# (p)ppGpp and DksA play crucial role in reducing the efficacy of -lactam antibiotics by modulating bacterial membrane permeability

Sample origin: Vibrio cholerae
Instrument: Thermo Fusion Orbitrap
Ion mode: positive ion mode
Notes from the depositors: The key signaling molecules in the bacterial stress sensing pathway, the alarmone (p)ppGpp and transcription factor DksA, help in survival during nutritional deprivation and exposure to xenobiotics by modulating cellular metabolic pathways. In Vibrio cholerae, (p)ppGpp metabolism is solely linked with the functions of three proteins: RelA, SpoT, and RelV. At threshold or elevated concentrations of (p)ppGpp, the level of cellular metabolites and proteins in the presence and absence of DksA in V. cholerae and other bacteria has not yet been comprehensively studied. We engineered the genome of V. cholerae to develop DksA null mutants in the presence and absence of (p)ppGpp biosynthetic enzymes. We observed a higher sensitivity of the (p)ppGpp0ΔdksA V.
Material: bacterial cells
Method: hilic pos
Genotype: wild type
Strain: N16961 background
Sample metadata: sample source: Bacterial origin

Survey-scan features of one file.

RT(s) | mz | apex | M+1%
587 | 292.220 | 9.9e3 | -
587 | 274.246 | 6.3e3 | -
587 | 508.679 | 6.1e3 | -
587 | 122.089 | 6.1e3 | -
587 | 474.603 | 6.0e3 | -
589 | 178.873 | 7.0e4 | -
589 | 127.087 | 8.8e3 | -
589 | 448.676 | 5.9e3 | -
589 | 364.712 | 5.9e3 | -
589 | 183.102 | 5.9e3 | -
589 | 126.091 | 5.7e3 | -
591 | 102.128 | 6.3e3 | -
593 | 386.694 | 1.1e4 | -
593 | 188.176 | 1.1e4 | -
593 | 282.279 | 7.6e3 | -
593 | 191.104 | 6.4e3 | -
596 | 86.097 | 9.2e3 | -
596 | 380.707 | 8.2e3 | -
596 | 212.842 | 6.8e3 | -
596 | 207.159 | 6.0e3 | -
598 | 195.123 | 1.2e4 | -
598 | 482.655 | 7.4e3 | -
598 | 234.917 | 6.5e3 | -
600 | 226.821 | 2.7e4 | -
600 | 378.681 | 8.0e3 | -
600 | 336.788 | 7.7e3 | -
600 | 110.071 | 6.7e3 | -
600 | 234.840 | 6.7e3 | -
600 | 111.067 | 6.5e3 | -
600 | 199.001 | 6.5e3 | -
600 | 155.107 | 5.9e3 | -
602 | 288.782 | 1.0e4 | -
602 | 484.653 | 9.0e3 | -
602 | 170.129 | 7.7e3 | -
602 | 348.071 | 6.2e3 | -
602 | 73.076 | 5.7e3 | -
603 | 118.086 | 2.9e4 | -
603 | 248.186 | 6.2e3 | -
605 | 213.847 | 7.6e3 | -
607 | 284.805 | 6.6e3 | -
